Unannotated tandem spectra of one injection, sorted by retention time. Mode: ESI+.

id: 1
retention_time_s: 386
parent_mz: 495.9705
ms2:
- [185.066, 52]
- [206.924, 39]
- [285.866, 55]
- [321.101, 36]
- [360.869, 59]
- [368.827, 63]
- [378.883, 43]
- [401.216, 41]
- [409.845, 56]
- [436.142, 38]
- [455.252, 46]
- [468.814, 41]
- [479.930, 60]
- [493.961, 100]

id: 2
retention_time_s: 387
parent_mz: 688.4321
ms2:
- [123.043, 16]
- [145.085, 19]
- [232.930, 18]
- [261.133, 17]
- [387.314, 15]
- [432.810, 15]
- [443.790, 19]
- [513.208, 15]
- [528.757, 18]
- [545.797, 22]
- [566.769, 17]
- [586.341, 25]
- [685.929, 15]
- [688.428, 100]

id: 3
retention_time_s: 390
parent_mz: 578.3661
ms2:
- [133.085, 20]
- [193.102, 13]
- [263.081, 10]
- [443.253, 13]
- [484.940, 10]
- [515.550, 12]
- [520.306, 15]
- [529.818, 15]
- [533.337, 12]
- [540.920, 12]
- [557.786, 10]
- [566.815, 12]
- [576.409, 16]
- [578.369, 100]

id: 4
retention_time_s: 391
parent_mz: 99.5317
ms2:
- [79.020, 22]
- [86.082, 5]
- [88.025, 73]
- [89.891, 6]
- [90.968, 6]
- [97.029, 100]
- [97.854, 3]
- [98.031, 18]

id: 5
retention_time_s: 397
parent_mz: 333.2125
ms2:
- [189.042, 4]
- [195.062, 3]
- [205.093, 6]
- [225.068, 3]
- [227.101, 3]
- [233.071, 15]
- [287.189, 3]
- [289.180, 3]
- [309.157, 4]
- [311.193, 10]
- [311.701, 6]
- [312.200, 4]
- [331.364, 3]
- [333.211, 100]

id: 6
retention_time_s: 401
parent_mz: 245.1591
ms2:
- [139.052, 12]
- [149.010, 29]
- [159.068, 9]
- [161.071, 20]
- [167.056, 2]
- [194.167, 6]
- [207.054, 33]
- [211.005, 12]
- [221.008, 16]
- [224.151, 20]
- [224.267, 11]
- [232.931, 11]
- [233.071, 27]
- [245.159, 100]

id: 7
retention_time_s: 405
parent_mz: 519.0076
ms2:
- [150.968, 15]
- [189.114, 20]
- [294.827, 22]
- [329.179, 20]
- [337.942, 16]
- [391.880, 20]
- [435.840, 16]
- [438.854, 31]
- [452.816, 16]
- [486.818, 14]
- [498.491, 34]
- [507.501, 100]
- [507.994, 25]
- [517.384, 67]

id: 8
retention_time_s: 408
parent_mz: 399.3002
ms2:
- [173.134, 7]
- [203.245, 9]
- [231.923, 8]
- [282.309, 7]
- [299.898, 8]
- [301.930, 7]
- [329.880, 6]
- [338.203, 9]
- [339.268, 100]
- [340.269, 35]
- [340.355, 22]
- [343.883, 8]
- [368.676, 7]
- [399.302, 23]

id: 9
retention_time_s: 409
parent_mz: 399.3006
ms2:
- [81.073, 25]
- [102.091, 13]
- [105.068, 16]
- [150.135, 16]
- [211.954, 25]
- [310.917, 15]
- [329.884, 23]
- [339.265, 100]
- [340.270, 61]
- [340.356, 70]
- [341.108, 13]
- [360.367, 17]
- [382.833, 14]
- [399.306, 46]

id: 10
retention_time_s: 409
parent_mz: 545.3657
ms2:
- [266.857, 6]
- [275.197, 7]
- [365.655, 7]
- [366.989, 6]
- [370.881, 6]
- [403.403, 8]
- [428.380, 9]
- [439.843, 6]
- [445.082, 6]
- [477.215, 6]
- [480.892, 7]
- [501.776, 6]
- [515.800, 6]
- [545.366, 100]

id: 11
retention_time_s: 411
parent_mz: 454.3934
ms2:
- [89.062, 20]
- [162.110, 17]
- [202.948, 21]
- [277.008, 14]
- [281.929, 15]
- [309.946, 13]
- [322.899, 21]
- [337.322, 12]
- [339.896, 18]
- [345.895, 18]
- [376.386, 26]
- [401.004, 14]
- [421.192, 13]
- [454.393, 100]

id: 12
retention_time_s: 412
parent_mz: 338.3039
ms2:
- [76.078, 14]
- [83.083, 14]
- [217.035, 10]
- [222.100, 9]
- [230.141, 15]
- [280.882, 13]
- [298.909, 10]
- [306.911, 11]
- [312.899, 15]
- [313.141, 10]
- [315.118, 10]
- [319.105, 16]
- [331.010, 11]
- [338.306, 100]

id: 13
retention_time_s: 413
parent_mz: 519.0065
ms2:
- [133.087, 31]
- [318.918, 30]
- [350.166, 29]
- [368.871, 31]
- [477.039, 27]
- [480.490, 28]
- [497.295, 37]
- [498.489, 52]
- [507.473, 31]
- [507.508, 35]
- [507.545, 36]
- [508.158, 27]
- [517.372, 56]
- [519.004, 100]

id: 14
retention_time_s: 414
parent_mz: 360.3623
ms2:
- [176.896, 57]
- [254.051, 40]
- [259.125, 38]
- [262.920, 42]
- [265.153, 51]
- [268.296, 100]
- [269.298, 41]
- [277.849, 81]
- [280.926, 58]
- [281.892, 69]
- [314.909, 37]
- [327.676, 43]
- [332.405, 67]
- [337.121, 48]

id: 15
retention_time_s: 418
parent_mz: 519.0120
ms2:
- [237.100, 17]
- [251.186, 19]
- [341.930, 18]
- [365.144, 26]
- [370.084, 19]
- [428.881, 17]
- [451.503, 17]
- [489.986, 20]
- [498.484, 37]
- [500.596, 17]
- [507.501, 100]
- [516.357, 56]
- [516.505, 28]
- [516.770, 20]

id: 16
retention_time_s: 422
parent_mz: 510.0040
ms2:
- [95.084, 22]
- [145.071, 25]
- [195.070, 21]
- [247.931, 27]
- [336.369, 28]
- [480.485, 24]
- [485.776, 21]
- [493.380, 22]
- [497.776, 22]
- [498.481, 63]
- [498.511, 28]
- [505.119, 25]
- [507.498, 100]
- [508.316, 39]

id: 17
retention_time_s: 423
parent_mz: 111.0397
ms2:
- [74.970, 38]
- [79.017, 78]
- [87.005, 49]
- [88.003, 41]
- [88.023, 100]
- [97.025, 41]
- [98.037, 16]
- [99.014, 34]
- [100.011, 79]
- [100.034, 50]
- [101.889, 16]

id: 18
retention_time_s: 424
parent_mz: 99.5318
ms2:
- [79.022, 31]
- [88.023, 100]
- [96.987, 7]
- [97.030, 68]

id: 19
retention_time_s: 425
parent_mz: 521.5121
ms2:
- [102.067, 37]
- [233.070, 36]
- [277.095, 31]
- [396.274, 31]
- [399.270, 41]
- [414.204, 33]
- [480.524, 35]
- [493.456, 35]
- [498.492, 81]
- [499.002, 40]
- [507.502, 100]
- [510.010, 30]
- [511.021, 48]
- [518.378, 31]

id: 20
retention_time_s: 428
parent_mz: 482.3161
ms2:
- [89.061, 5]
- [125.129, 3]
- [155.099, 3]
- [177.114, 4]
- [193.943, 3]
- [227.055, 3]
- [283.889, 3]
- [333.196, 4]
- [373.199, 4]
- [465.204, 3]
- [479.310, 12]
- [479.806, 11]
- [480.315, 6]
- [482.315, 100]

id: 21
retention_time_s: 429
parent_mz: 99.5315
ms2:
- [79.021, 28]
- [82.023, 28]
- [88.025, 100]
- [97.028, 37]

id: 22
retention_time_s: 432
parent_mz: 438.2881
ms2:
- [125.097, 33]
- [154.943, 34]
- [159.117, 41]
- [166.085, 34]
- [177.208, 40]
- [223.924, 38]
- [227.150, 39]
- [311.081, 47]
- [323.108, 36]
- [331.216, 33]
- [345.802, 42]
- [422.848, 48]
- [436.268, 50]
- [438.289, 100]

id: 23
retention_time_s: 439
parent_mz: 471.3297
ms2:
- [199.114, 11]
- [258.225, 3]
- [311.309, 11]
- [363.130, 7]
- [370.357, 15]
- [374.829, 9]
- [412.772, 6]
- [415.955, 10]
- [428.855, 9]
- [434.023, 11]
- [447.847, 5]
- [452.469, 13]
- [469.315, 5]
- [471.330, 100]

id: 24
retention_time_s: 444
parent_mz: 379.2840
ms2:
- [211.987, 57]
- [222.145, 93]
- [251.916, 100]
- [252.190, 36]
- [254.871, 65]
- [266.290, 77]
- [301.090, 76]
- [303.176, 88]
- [333.889, 62]
- [357.224, 61]
- [358.888, 58]
- [360.853, 53]
- [361.284, 50]
- [366.920, 58]

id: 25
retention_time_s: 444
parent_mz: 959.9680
ms2:
- [99.043, 11]
- [165.126, 17]
- [258.078, 14]
- [269.012, 12]
- [293.145, 11]
- [412.828, 10]
- [460.242, 11]
- [651.764, 14]
- [752.183, 13]
- [768.987, 13]
- [827.643, 12]
- [843.617, 12]
- [956.612, 10]
- [959.961, 100]

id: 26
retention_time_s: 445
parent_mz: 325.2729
ms2:
- [226.104, 12]
- [283.260, 7]
- [309.906, 7]
- [311.898, 14]
- [325.270, 100]

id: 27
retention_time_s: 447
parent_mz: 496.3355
ms2:
- [87.040, 36]
- [133.084, 37]
- [215.082, 44]
- [217.103, 36]
- [281.893, 59]
- [398.841, 30]
- [402.805, 33]
- [447.869, 38]
- [460.785, 29]
- [460.852, 43]
- [482.805, 46]
- [489.326, 41]
- [493.333, 45]
- [496.331, 100]

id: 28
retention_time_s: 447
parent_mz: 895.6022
ms2:
- [192.094, 14]
- [327.195, 8]
- [351.183, 10]
- [388.905, 18]
- [527.392, 11]
- [583.245, 13]
- [711.728, 11]
- [766.686, 11]
- [855.853, 21]
- [859.861, 12]
- [877.278, 14]
- [891.539, 9]
- [892.046, 21]
- [895.598, 100]

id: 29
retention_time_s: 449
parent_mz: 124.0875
ms2:
- [88.960, 23]
- [113.466, 4]
- [124.089, 100]

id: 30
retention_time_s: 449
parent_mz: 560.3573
ms2:
- [228.158, 18]
- [245.116, 15]
- [283.276, 22]
- [302.167, 13]
- [309.250, 19]
- [359.728, 13]
- [371.322, 13]
- [444.887, 16]
- [464.268, 27]
- [522.768, 14]
- [557.361, 15]
- [558.368, 18]
- [558.714, 26]
- [560.352, 100]

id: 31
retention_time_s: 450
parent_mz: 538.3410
ms2:
- [263.912, 25]
- [269.987, 19]
- [309.273, 71]
- [310.283, 42]
- [394.235, 21]
- [412.747, 19]
- [418.133, 21]
- [448.779, 28]
- [452.921, 27]
- [507.493, 20]
- [519.014, 21]
- [528.340, 32]
- [535.335, 21]
- [538.338, 100]

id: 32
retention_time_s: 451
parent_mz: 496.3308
ms2:
- [102.067, 14]
- [133.086, 13]
- [177.110, 19]
- [189.167, 18]
- [249.193, 14]
- [253.198, 15]
- [258.871, 13]
- [289.136, 12]
- [309.277, 50]
- [311.209, 13]
- [338.832, 14]
- [476.302, 15]
- [494.324, 100]
- [494.816, 77]

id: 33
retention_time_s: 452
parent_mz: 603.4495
ms2:
- [234.900, 6]
- [282.312, 7]
- [293.692, 9]
- [343.856, 7]
- [353.224, 8]
- [419.244, 6]
- [429.385, 6]
- [481.352, 6]
- [527.322, 6]
- [551.771, 8]
- [559.398, 6]
- [559.793, 6]
- [601.427, 13]
- [603.443, 100]

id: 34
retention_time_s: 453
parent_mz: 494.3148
ms2:
- [157.104, 9]
- [169.096, 14]
- [187.152, 11]
- [196.086, 12]
- [225.924, 9]
- [232.934, 12]
- [269.179, 9]
- [290.901, 11]
- [307.828, 11]
- [327.195, 10]
- [396.167, 11]
- [459.256, 9]
- [465.862, 9]
- [494.319, 100]

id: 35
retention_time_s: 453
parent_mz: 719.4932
ms2:
- [87.040, 3]
- [89.054, 5]
- [287.174, 3]
- [436.782, 4]
- [464.755, 4]
- [521.341, 4]
- [566.308, 4]
- [654.710, 4]
- [685.208, 4]
- [716.464, 18]
- [716.934, 3]
- [716.969, 6]
- [717.462, 15]
- [719.497, 100]

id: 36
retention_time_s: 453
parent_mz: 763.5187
ms2:
- [90.062, 4]
- [239.165, 6]
- [309.275, 4]
- [395.004, 4]
- [411.231, 4]
- [479.239, 4]
- [539.336, 5]
- [702.934, 4]
- [719.452, 6]
- [753.347, 5]
- [759.972, 4]
- [760.480, 4]
- [761.496, 8]
- [763.518, 100]

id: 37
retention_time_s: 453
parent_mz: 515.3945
ms2:
- [123.116, 10]
- [253.084, 5]
- [309.281, 8]
- [383.173, 8]
- [387.310, 3]
- [388.889, 15]
- [480.460, 7]
- [483.121, 3]
- [494.783, 9]
- [498.791, 11]
- [507.486, 12]
- [512.356, 6]
- [513.364, 28]
- [515.394, 100]

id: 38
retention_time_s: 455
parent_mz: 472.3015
ms2:
- [249.119, 38]
- [277.099, 24]
- [290.075, 31]
- [312.075, 30]
- [346.884, 47]
- [407.158, 24]
- [446.314, 38]
- [446.849, 24]
- [453.197, 30]
- [469.352, 29]
- [469.788, 39]
- [470.326, 29]
- [470.577, 24]
- [472.298, 100]

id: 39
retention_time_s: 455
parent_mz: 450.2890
ms2:
- [89.061, 17]
- [109.099, 16]
- [175.099, 13]
- [196.087, 11]
- [197.230, 13]
- [220.094, 18]
- [290.177, 18]
- [309.276, 28]
- [382.852, 12]
- [405.285, 11]
- [447.274, 15]
- [447.770, 13]
- [447.866, 11]
- [450.288, 100]

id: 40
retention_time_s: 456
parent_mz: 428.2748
ms2:
- [133.085, 73]
- [159.117, 54]
- [183.074, 87]
- [225.083, 82]
- [287.147, 56]
- [305.245, 100]
- [309.186, 56]
- [309.274, 81]
- [321.860, 73]
- [339.868, 56]
- [362.853, 60]
- [375.202, 83]
- [411.097, 82]
- [425.781, 84]

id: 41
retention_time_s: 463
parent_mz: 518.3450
ms2:
- [173.020, 31]
- [271.922, 30]
- [313.317, 26]
- [339.879, 31]
- [339.977, 42]
- [340.111, 55]
- [384.846, 46]
- [498.570, 37]
- [506.126, 33]
- [507.501, 100]
- [515.355, 27]
- [515.398, 25]
- [516.259, 24]
- [516.801, 25]

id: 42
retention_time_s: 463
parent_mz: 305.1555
ms2:
- [239.157, 95]
- [256.931, 95]
- [289.252, 91]
- [303.181, 100]

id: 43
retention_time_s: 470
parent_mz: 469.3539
ms2:
- [95.087, 13]
- [187.099, 10]
- [189.220, 10]
- [407.339, 8]
- [422.286, 7]
- [428.841, 7]
- [449.354, 8]
- [466.819, 9]
- [469.351, 100]

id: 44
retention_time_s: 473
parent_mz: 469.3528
ms2:
- [186.075, 11]
- [222.900, 5]
- [250.971, 12]
- [256.140, 9]
- [267.274, 1]
- [279.900, 8]
- [341.096, 9]
- [369.706, 2]
- [441.248, 6]
- [451.354, 8]
- [461.267, 13]
- [469.353, 100]

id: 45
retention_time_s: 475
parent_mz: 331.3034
ms2:
- [135.086, 56]
- [141.053, 100]
- [175.149, 54]
- [193.039, 92]
- [199.162, 10]
- [233.103, 51]
- [285.114, 21]
- [302.676, 90]
- [310.335, 23]
- [311.268, 31]
- [311.820, 32]
- [313.291, 77]
- [314.300, 38]
- [331.303, 72]

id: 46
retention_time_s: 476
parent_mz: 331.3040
ms2:
- [107.051, 68]
- [159.121, 75]
- [164.908, 44]
- [189.077, 51]
- [296.717, 12]
- [329.155, 40]
- [329.201, 34]
- [331.300, 100]

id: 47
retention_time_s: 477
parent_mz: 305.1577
ms2:
- [158.993, 10]
- [174.145, 2]
- [222.174, 3]
- [281.893, 7]
- [288.880, 9]
- [303.254, 9]
- [305.158, 100]

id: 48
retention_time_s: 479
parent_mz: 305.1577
ms2:
- [238.908, 100]

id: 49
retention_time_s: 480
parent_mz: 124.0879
ms2:
- [123.095, 20]
- [123.961, 8]
- [124.036, 17]
- [124.085, 100]
- [124.127, 16]

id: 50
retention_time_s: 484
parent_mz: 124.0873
ms2:
- [107.060, 4]
- [124.087, 100]

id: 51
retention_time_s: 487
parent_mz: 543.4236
ms2:
- [312.045, 3]
- [442.652, 21]
- [459.812, 13]
- [498.794, 11]
- [507.509, 16]
- [522.748, 9]
- [540.432, 9]
- [541.416, 18]
- [541.855, 17]
- [543.421, 100]

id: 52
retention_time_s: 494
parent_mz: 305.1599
ms2:
- [239.906, 8]
- [240.889, 9]
- [251.909, 8]
- [286.287, 18]
- [305.157, 100]

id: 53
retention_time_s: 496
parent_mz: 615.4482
ms2:
- [213.072, 8]
- [373.117, 6]
- [412.304, 6]
- [443.336, 9]
- [473.345, 26]
- [474.348, 9]
- [515.349, 100]
- [515.566, 9]
- [516.358, 46]
- [517.381, 6]
- [536.573, 6]
- [583.415, 15]
- [583.453, 8]
- [615.445, 76]

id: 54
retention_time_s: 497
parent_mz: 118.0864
ms2:
- [118.087, 100]
- [118.141, 33]

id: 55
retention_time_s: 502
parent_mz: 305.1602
ms2:
- [150.175, 2]
- [226.893, 9]
- [265.054, 12]
- [277.876, 6]
- [286.131, 9]
- [302.261, 3]
- [305.156, 100]

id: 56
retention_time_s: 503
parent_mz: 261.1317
ms2:
- [138.941, 2]
- [220.906, 11]
- [224.883, 6]
- [238.921, 7]
- [254.912, 7]
- [259.119, 7]
- [259.217, 8]
- [261.132, 100]

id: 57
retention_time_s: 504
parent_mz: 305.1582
ms2:
- [126.057, 3]
- [181.916, 11]
- [305.156, 100]

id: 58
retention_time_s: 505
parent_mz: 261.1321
ms2:
- [167.072, 3]
- [238.905, 7]
- [239.910, 11]
- [241.058, 12]
- [261.130, 100]

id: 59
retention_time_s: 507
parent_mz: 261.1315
ms2:
- [159.874, 2]
- [191.129, 9]
- [213.046, 2]
- [261.132, 100]

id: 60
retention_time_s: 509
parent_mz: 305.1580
ms2:
- [92.917, 1]
- [217.883, 7]
- [268.267, 3]
- [288.863, 10]
- [303.158, 12]
- [303.301, 7]
- [305.158, 100]

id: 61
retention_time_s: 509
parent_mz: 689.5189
ms2:
- [111.078, 3]
- [273.703, 6]
- [311.283, 3]
- [320.905, 4]
- [448.227, 3]
- [517.795, 5]
- [651.014, 3]
- [652.705, 3]
- [669.741, 3]
- [671.614, 3]
- [683.457, 4]
- [687.153, 4]
- [687.502, 26]
- [689.519, 100]

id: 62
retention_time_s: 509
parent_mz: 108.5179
ms2:
- [108.057, 85]
- [108.077, 100]

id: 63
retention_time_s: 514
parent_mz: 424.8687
ms2:
- [167.104, 54]
- [199.005, 38]
- [222.906, 54]
- [263.918, 42]
- [284.798, 64]
- [300.893, 38]
- [323.847, 29]
- [338.874, 35]
- [342.827, 48]
- [343.841, 32]
- [360.854, 100]
- [380.862, 64]
- [422.351, 88]
- [423.347, 51]

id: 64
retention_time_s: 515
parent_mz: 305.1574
ms2:
- [159.118, 3]
- [176.858, 14]
- [222.115, 16]
- [239.907, 11]
- [242.875, 13]
- [244.116, 12]
- [289.125, 11]
- [305.161, 100]

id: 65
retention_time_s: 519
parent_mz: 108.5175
ms2:
- [108.081, 95]
- [108.520, 100]

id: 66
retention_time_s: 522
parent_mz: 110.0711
ms2:
- [97.029, 25]
- [106.011, 14]
- [110.072, 100]

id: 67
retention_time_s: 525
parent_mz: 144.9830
ms2:
- [103.955, 36]
- [121.967, 100]
- [122.031, 24]
- [122.969, 23]
- [144.980, 54]

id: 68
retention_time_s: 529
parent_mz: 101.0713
ms2:
- [100.074, 12]
- [101.071, 100]
- [101.099, 13]
- [101.237, 4]

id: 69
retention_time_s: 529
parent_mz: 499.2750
ms2:
- [158.962, 17]
- [205.031, 17]
- [239.229, 16]
- [256.848, 17]
- [300.893, 17]
- [313.946, 18]
- [322.871, 45]
- [333.005, 14]
- [390.852, 18]
- [416.835, 20]
- [420.811, 25]
- [452.814, 17]
- [483.921, 18]
- [499.279, 100]

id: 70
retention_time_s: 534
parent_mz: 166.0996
ms2:
- [80.948, 13]
- [166.103, 100]

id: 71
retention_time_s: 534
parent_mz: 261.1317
ms2:
- [90.973, 6]
- [179.076, 8]
- [243.912, 9]
- [261.130, 100]

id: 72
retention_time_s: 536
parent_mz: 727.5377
ms2:
- [375.240, 10]
- [412.297, 11]
- [515.317, 11]
- [517.371, 38]
- [559.383, 92]
- [559.459, 9]
- [560.379, 43]
- [619.413, 9]
- [675.498, 12]
- [683.712, 9]
- [685.447, 30]
- [695.461, 9]
- [695.519, 9]
- [727.532, 100]

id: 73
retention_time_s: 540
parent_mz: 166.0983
ms2:
- [125.102, 100]

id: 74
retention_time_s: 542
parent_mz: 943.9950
ms2:
- [117.093, 26]
- [233.172, 9]
- [312.296, 9]
- [364.845, 9]
- [441.088, 9]
- [608.943, 10]
- [661.457, 9]
- [781.617, 9]
- [844.209, 9]
- [848.606, 11]
- [907.561, 12]
- [940.625, 11]
- [941.636, 10]
- [943.996, 100]

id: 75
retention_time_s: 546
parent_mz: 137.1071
ms2:
- [106.130, 6]
- [137.108, 100]

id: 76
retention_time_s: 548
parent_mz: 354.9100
ms2:
- [129.051, 26]
- [158.959, 13]
- [160.977, 13]
- [177.107, 6]
- [219.002, 23]
- [222.904, 22]
- [240.917, 100]
- [278.901, 24]
- [288.920, 21]
- [308.907, 15]
- [338.035, 4]
- [338.880, 30]
- [353.165, 10]

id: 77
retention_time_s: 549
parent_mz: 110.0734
ms2:
- [77.942, 6]
- [110.070, 100]

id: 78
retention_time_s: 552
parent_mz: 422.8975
ms2:
- [90.978, 27]
- [222.914, 48]
- [240.916, 100]
- [272.893, 34]
- [286.909, 18]
- [300.878, 21]
- [302.880, 17]
- [308.907, 62]
- [308.949, 25]
- [310.911, 19]
- [314.886, 23]
- [338.865, 58]
- [342.841, 21]
- [421.355, 24]

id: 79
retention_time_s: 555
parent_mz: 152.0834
ms2:
- [151.087, 42]
- [151.122, 100]
- [152.086, 67]
- [152.119, 16]

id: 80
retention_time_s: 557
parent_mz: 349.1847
ms2:
- [249.224, 5]
- [278.899, 21]
- [285.880, 26]
- [347.163, 21]
- [349.190, 100]

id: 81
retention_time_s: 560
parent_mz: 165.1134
ms2:
- [84.080, 26]
- [124.090, 44]
- [125.079, 23]
- [165.111, 100]

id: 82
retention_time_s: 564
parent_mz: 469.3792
ms2:
- [106.954, 58]
- [135.004, 63]
- [258.173, 48]
- [288.198, 70]
- [293.204, 49]
- [342.841, 46]
- [352.805, 44]
- [355.049, 48]
- [362.849, 73]
- [385.802, 100]
- [420.787, 73]
- [440.828, 45]
- [443.847, 48]
- [446.971, 49]

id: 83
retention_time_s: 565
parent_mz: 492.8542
ms2:
- [222.903, 38]
- [223.909, 26]
- [240.921, 100]
- [284.878, 21]
- [308.909, 31]
- [340.883, 22]
- [376.903, 27]
- [380.823, 20]
- [382.829, 38]
- [398.871, 19]
- [399.881, 21]
- [400.856, 23]
- [416.882, 22]
- [426.942, 22]

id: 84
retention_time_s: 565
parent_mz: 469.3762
ms2:
- [104.980, 7]
- [232.898, 10]
- [240.917, 11]
- [266.903, 6]
- [301.213, 7]
- [303.104, 7]
- [317.128, 7]
- [365.194, 8]
- [393.034, 6]
- [400.929, 12]
- [422.783, 6]
- [448.816, 4]
- [467.384, 7]
- [469.374, 100]

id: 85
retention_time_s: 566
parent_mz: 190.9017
ms2:
- [134.065, 100]
- [149.105, 71]

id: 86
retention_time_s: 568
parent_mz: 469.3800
ms2:
- [118.969, 16]
- [214.053, 10]
- [234.085, 11]
- [240.914, 14]
- [285.058, 13]
- [346.809, 12]
- [362.816, 11]
- [370.855, 16]
- [400.914, 10]
- [422.802, 17]
- [440.800, 14]
- [451.346, 10]
- [459.482, 4]
- [469.376, 100]

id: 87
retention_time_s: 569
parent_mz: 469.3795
ms2:
- [132.988, 10]
- [196.990, 12]
- [198.985, 13]
- [308.912, 10]
- [333.029, 7]
- [364.836, 7]
- [400.938, 7]
- [422.788, 17]
- [423.788, 8]
- [424.789, 8]
- [441.825, 10]
- [469.382, 100]

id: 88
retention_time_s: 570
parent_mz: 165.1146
ms2:
- [95.061, 50]
- [124.088, 100]
- [163.083, 30]

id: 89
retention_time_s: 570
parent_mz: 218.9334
ms2:
- [82.941, 20]
- [97.082, 19]
- [176.120, 19]
- [200.134, 30]
- [200.928, 100]

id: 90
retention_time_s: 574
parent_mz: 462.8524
ms2:
- [158.964, 20]
- [222.907, 15]
- [226.952, 100]
- [240.917, 14]
- [256.964, 22]
- [260.924, 12]
- [265.187, 6]
- [294.940, 22]
- [294.958, 29]
- [301.880, 15]
- [325.989, 12]
- [328.944, 19]
- [350.918, 23]
- [441.367, 5]

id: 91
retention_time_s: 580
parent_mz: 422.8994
ms2:
- [185.892, 16]
- [202.927, 18]
- [216.944, 18]
- [222.906, 50]
- [223.906, 18]
- [226.945, 16]
- [240.894, 22]
- [240.926, 42]
- [294.938, 12]
- [308.903, 100]
- [308.931, 35]
- [330.900, 13]
- [348.907, 14]
- [376.889, 17]

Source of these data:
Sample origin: Homo sapiens
Acquired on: maXis
Run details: material: facial skin swab; clinical group: healthy; method: C18 reverse phase, ESI positive, maXis; extract: ethanol-water 1:1
Study: Shiseido skin samples
